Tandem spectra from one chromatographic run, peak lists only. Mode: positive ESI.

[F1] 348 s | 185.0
171.9|0.08
151.0|0.08
149.0|0.09
146.9|0.06
142.9|0.06
140.0|0.10
139.0|0.06
137.0|0.06
136.9|0.07
129.0|0.31
128.9|0.07
128.0|0.12
127.0|0.33
119.0|0.04
118.0|0.12
117.0|1.00
114.0|0.07
101.0|0.11
100.0|0.07
99.0|0.17
98.1|0.08
98.0|0.23
76.2|0.07
68.9|0.06

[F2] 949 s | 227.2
210.1|0.05
199.2|0.05
179.1|0.05
170.1|0.05
166.9|0.05
164.9|0.05
153.9|0.05
151.0|0.05
131.0|0.07
130.0|0.10
129.0|0.04
127.0|0.12
125.0|0.05
119.0|0.06
117.0|0.16
110.5|0.05
110.1|0.06
103.9|0.05
101.1|0.16
100.1|1.00
98.1|0.06
52.9|0.06
45.3|0.05

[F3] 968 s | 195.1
195.1|1.00
194.9|0.04
179.1|0.14
178.1|0.05
177.1|0.08
169.1|0.11
167.1|0.08
157.0|0.05
140.9|0.09
138.1|0.04
127.0|0.08
124.6|0.05
123.0|0.04
110.0|0.06
109.0|0.04
98.1|0.04
95.6|0.06
77.6|0.07
77.0|0.05
55.8|0.05

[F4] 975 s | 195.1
195.1|1.00
179.2|0.02
178.1|0.09
177.1|0.03
176.6|0.02
169.1|0.02
167.1|0.02
166.9|0.02
166.1|0.02
161.2|0.02
156.3|0.02
151.6|0.02
151.1|0.02
139.1|0.02
138.1|0.04
130.0|0.02
127.0|0.02
118.0|0.03
114.2|0.01
113.5|0.02
110.1|0.03
102.0|0.02
98.9|0.02
82.8|0.01
77.5|0.02
61.1|0.02
52.2|0.02
52.0|0.02

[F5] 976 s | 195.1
195.1|1.00
195.0|0.02
194.9|0.03
193.1|0.04
179.1|0.07
178.1|0.10
177.1|0.05
169.1|0.03
167.1|0.04
154.1|0.02
152.0|0.02
139.6|0.02
139.1|0.02
138.1|0.11
123.0|0.04
121.7|0.02
117.0|0.06
116.8|0.03
116.5|0.03
110.1|0.04
109.0|0.02
94.1|0.02
93.1|0.04
90.0|0.03
83.6|0.03
82.0|0.02
77.5|0.02
64.7|0.03

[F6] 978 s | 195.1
195.1|1.00
194.8|0.02
193.1|0.03
179.1|0.03
178.1|0.13
177.1|0.03
174.0|0.02
169.4|0.02
169.0|0.02
168.1|0.04
153.1|0.02
151.1|0.03
141.0|0.02
138.2|0.02
138.1|0.07
123.0|0.04
119.1|0.02
118.1|0.03
117.0|0.08
112.6|0.02
110.4|0.02
110.1|0.04
109.0|0.02
94.0|0.02
93.1|0.03
91.0|0.02
65.8|0.02
47.9|0.02

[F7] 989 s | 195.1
195.1|1.00
190.9|0.04
188.3|0.04
182.1|0.04
179.1|0.08
178.1|0.08
172.9|0.04
169.1|0.09
154.1|0.04
151.1|0.07
139.1|0.04
138.1|0.11
136.1|0.04
135.0|0.05
133.0|0.04
123.0|0.08
118.0|0.07
111.5|0.04
111.1|0.04
110.1|0.11
106.8|0.05
95.4|0.04
93.1|0.06
92.4|0.04
91.8|0.04
90.5|0.04
54.3|0.05
45.7|0.05

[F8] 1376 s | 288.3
288.3|0.48
288.2|0.03
286.5|0.03
270.3|0.06
135.0|0.04
123.0|0.03
121.1|0.04
115.9|0.03
107.1|0.11
106.2|0.02
106.1|1.00
106.0|0.03
105.9|0.03
88.1|0.06
84.8|0.03
47.8|0.03
45.1|0.04

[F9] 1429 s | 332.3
332.3|0.25
314.3|0.10
271.3|0.24
270.3|1.00
252.3|0.05
227.3|0.06
219.1|0.05
194.1|0.06
150.1|0.11
149.1|0.06
146.1|0.09
145.1|0.05
137.1|0.05
137.0|0.05
134.7|0.06
106.1|0.07
102.1|0.19
95.1|0.07
88.1|0.05
68.6|0.05
64.5|0.05

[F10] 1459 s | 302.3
286.3|0.06
266.2|0.06
256.3|0.22
241.2|0.14
226.3|0.07
225.2|0.07
224.2|0.24
222.9|0.06
220.9|0.06
212.9|0.07
185.0|0.08
168.2|0.07
168.1|0.06
164.0|0.07
160.9|0.08
126.1|0.07
116.1|1.00
115.9|0.07
106.7|0.07
104.1|0.09
103.1|0.06
102.1|0.25
98.1|0.06
98.1|0.10
97.1|0.08
82.0|0.09
81.9|0.07
73.0|0.07

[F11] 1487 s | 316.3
316.3|0.79
316.3|0.03
316.1|0.03
314.3|0.04
298.3|0.03
272.3|0.04
228.8|0.03
215.1|0.04
195.1|0.04
194.1|0.04
186.2|0.03
149.1|0.05
140.1|0.04
108.1|0.04
107.1|0.04
106.2|0.04
106.1|1.00
104.1|0.03
102.1|0.10
89.2|0.04
65.8|0.04

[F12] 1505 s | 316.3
316.5|0.08
316.3|0.24
314.3|0.08
299.3|0.08
298.3|0.22
231.0|0.07
196.9|0.07
177.1|0.08
176.9|0.08
132.1|0.08
121.0|0.09
107.1|0.13
106.1|1.00
88.1|0.07
76.8|0.09
63.5|0.07
62.4|0.08
60.2|0.08

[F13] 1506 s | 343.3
343.2|0.03
341.4|0.03
323.2|0.03
303.3|0.03
246.6|0.03
241.2|0.22
240.2|1.00
207.9|0.03
204.9|0.05
199.9|0.03
184.2|0.06
183.2|0.10
165.2|0.03
163.1|0.03
147.9|0.03
134.9|0.04
129.6|0.03
122.2|0.03
109.1|0.05
97.1|0.03
95.1|0.06
93.1|0.05
79.4|0.03
65.7|0.03

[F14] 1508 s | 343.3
241.2|0.21
240.2|1.00
184.2|0.03
183.2|0.19
172.8|0.02
123.1|0.03
109.1|0.02
95.1|0.04

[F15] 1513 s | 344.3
273.3|0.03
257.0|0.03
243.2|0.04
242.2|0.04
241.2|0.16
240.3|0.03
240.3|0.03
240.2|1.00
219.1|0.04
198.9|0.03
184.2|0.04
183.2|0.12
171.1|0.04
166.9|0.03
165.2|0.03
163.1|0.04
154.1|0.03
146.1|0.04
117.0|0.03
109.1|0.08
101.5|0.04

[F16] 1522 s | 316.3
316.7|0.03
316.3|1.00
299.3|0.03
298.3|0.37
273.3|0.04
272.3|0.12
254.3|0.06
253.2|0.04
234.1|0.03
231.0|0.04
226.2|0.12
201.2|0.04
195.9|0.04
171.1|0.05
149.1|0.07
107.1|0.04
106.1|0.35
105.0|0.07
103.1|0.04
102.1|0.17
101.2|0.04
88.1|0.04
70.7|0.04

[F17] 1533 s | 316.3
316.4|0.02
316.3|1.00
300.3|0.02
299.3|0.10
298.3|0.33
292.7|0.03
284.2|0.02
272.3|0.23
255.3|0.02
254.3|0.07
246.9|0.03
243.9|0.03
184.2|0.02
156.0|0.03
150.6|0.03
149.1|0.02
123.1|0.02
111.1|0.03
107.1|0.03
106.1|0.44
105.0|0.03
103.1|0.03
102.1|0.10
88.1|0.03
78.7|0.03
74.6|0.03

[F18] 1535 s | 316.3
316.4|0.08
316.3|1.00
299.3|0.06
298.3|0.45
296.3|0.06
273.3|0.04
272.3|0.04
254.3|0.11
250.9|0.06
243.7|0.06
240.1|0.06
212.9|0.07
196.6|0.06
145.9|0.06
107.1|0.09
106.1|0.64
105.0|0.06
102.1|0.15
102.1|0.07

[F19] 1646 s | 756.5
756.5|0.14
574.5|0.10
375.2|0.08
362.9|0.13
362.3|0.08
362.3|0.07
361.3|0.07
328.1|0.08
266.2|0.09
227.9|0.09
227.0|0.09
200.9|0.09
189.0|0.08
184.1|1.00
147.0|0.11
125.0|0.08
117.4|0.08
115.8|0.10
91.0|0.08
49.1|0.08

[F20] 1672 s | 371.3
305.8|0.03
283.3|0.10
271.2|0.04
270.3|0.03
269.3|0.15
268.3|1.00
267.9|0.04
243.0|0.05
242.7|0.04
211.2|0.02
190.7|0.04
179.1|0.03
170.0|0.03
125.2|0.04
123.1|0.04
113.1|0.04
106.1|0.04
88.3|0.04

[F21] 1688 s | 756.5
756.5|0.11
698.5|0.06
697.5|0.18
697.3|0.08
648.7|0.09
574.5|0.08
573.5|0.05
551.5|0.17
494.8|0.09
390.3|0.06
364.3|0.08
361.3|0.11
226.9|0.08
185.1|0.07
184.1|1.00
147.0|0.22
125.0|0.09
119.1|0.07
99.1|0.08
76.8|0.09

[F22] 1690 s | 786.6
786.6|0.05
579.5|0.09
444.9|0.07
365.1|0.09
363.9|0.09
337.2|0.09
242.9|0.08
185.1|0.23
184.1|1.00
184.0|0.09
159.0|0.15
120.4|0.09

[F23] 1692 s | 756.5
756.6|0.09
698.5|0.08
697.5|0.07
697.5|0.10
574.5|0.05
573.5|0.09
512.3|0.06
457.4|0.06
362.3|0.07
361.3|0.23
294.3|0.07
185.1|0.09
185.1|0.06
184.1|1.00
147.0|0.31

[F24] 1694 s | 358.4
358.4|1.00
341.6|0.07
341.4|0.05
340.4|0.28
314.3|0.07
296.3|0.07
275.0|0.07
234.1|0.07
223.9|0.07
141.0|0.07
128.0|0.07
116.1|0.06
106.1|0.08
105.1|0.07
102.1|0.08

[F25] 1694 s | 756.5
756.5|0.08
712.0|0.07
698.5|0.05
697.5|0.19
574.5|0.06
574.5|0.07
573.5|0.07
553.5|0.06
552.5|0.06
551.5|0.06
500.3|0.07
372.9|0.06
362.3|0.08
361.3|0.05
356.9|0.08
307.1|0.06
226.9|0.09
206.1|0.07
185.1|0.07
184.1|1.00
148.0|0.07
147.0|0.35
121.1|0.04

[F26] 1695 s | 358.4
358.4|1.00
342.4|0.05
341.4|0.06
340.4|0.29
339.2|0.05
339.1|0.06
325.4|0.05
315.3|0.05
314.3|0.11
311.6|0.06
298.3|0.05
296.3|0.07
238.9|0.06
154.9|0.06
115.0|0.06
113.0|0.05
106.1|0.22

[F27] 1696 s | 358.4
358.4|0.04
358.4|1.00
341.4|0.05
340.4|0.17
325.6|0.04
315.3|0.04
314.3|0.08
296.3|0.04
287.1|0.05
264.2|0.04
129.1|0.04
117.0|0.04
111.1|0.05
107.1|0.08
106.1|0.17
105.0|0.04
102.1|0.16

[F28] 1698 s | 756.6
756.5|0.16
699.5|0.06
698.5|0.08
697.5|0.11
578.8|0.06
574.5|0.05
573.5|0.08
551.5|0.07
487.8|0.08
486.8|0.06
441.8|0.07
389.3|0.08
362.9|0.06
362.3|0.06
361.3|0.10
323.0|0.07
304.3|0.06
227.0|0.09
204.2|0.08
185.1|0.16
184.1|1.00
159.0|0.10
147.0|0.22
88.8|0.07

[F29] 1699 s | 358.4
358.4|1.00
358.3|0.06
358.2|0.07
356.3|0.06
345.3|0.06
341.4|0.10
340.4|0.12
322.3|0.12
314.3|0.05
295.7|0.07
274.1|0.06
184.2|0.06
183.0|0.06
107.0|0.06
106.1|0.25
105.0|0.06
88.1|0.06
71.8|0.09

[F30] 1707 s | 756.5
756.5|0.07
737.4|0.07
699.5|0.07
697.5|0.08
613.5|0.07
573.5|0.09
551.5|0.05
455.2|0.06
414.9|0.07
389.3|0.08
382.8|0.07
361.3|0.07
310.2|0.07
308.9|0.06
239.2|0.06
226.9|0.08
203.2|0.08
185.1|0.10
184.1|1.00
178.4|0.08
160.1|0.09
152.3|0.08
147.0|0.13
142.0|0.08
107.1|0.07
45.9|0.08

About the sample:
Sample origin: Homo sapiens
Mass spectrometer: maXis
Study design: Sputum samples from people with cystic fibrosis are compared with samples from non-CF (healthy) individuals by LC-MS/MS on a maXis instrument. The design supports a comparison of disease groups.
Material: sputum
Clinical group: non-CF healthy
Method: maXis instrument, HPLC
Dataset: CF sputum HPLC CF v non-CF maxis
Keywords: Cystic Fibrosis
Repository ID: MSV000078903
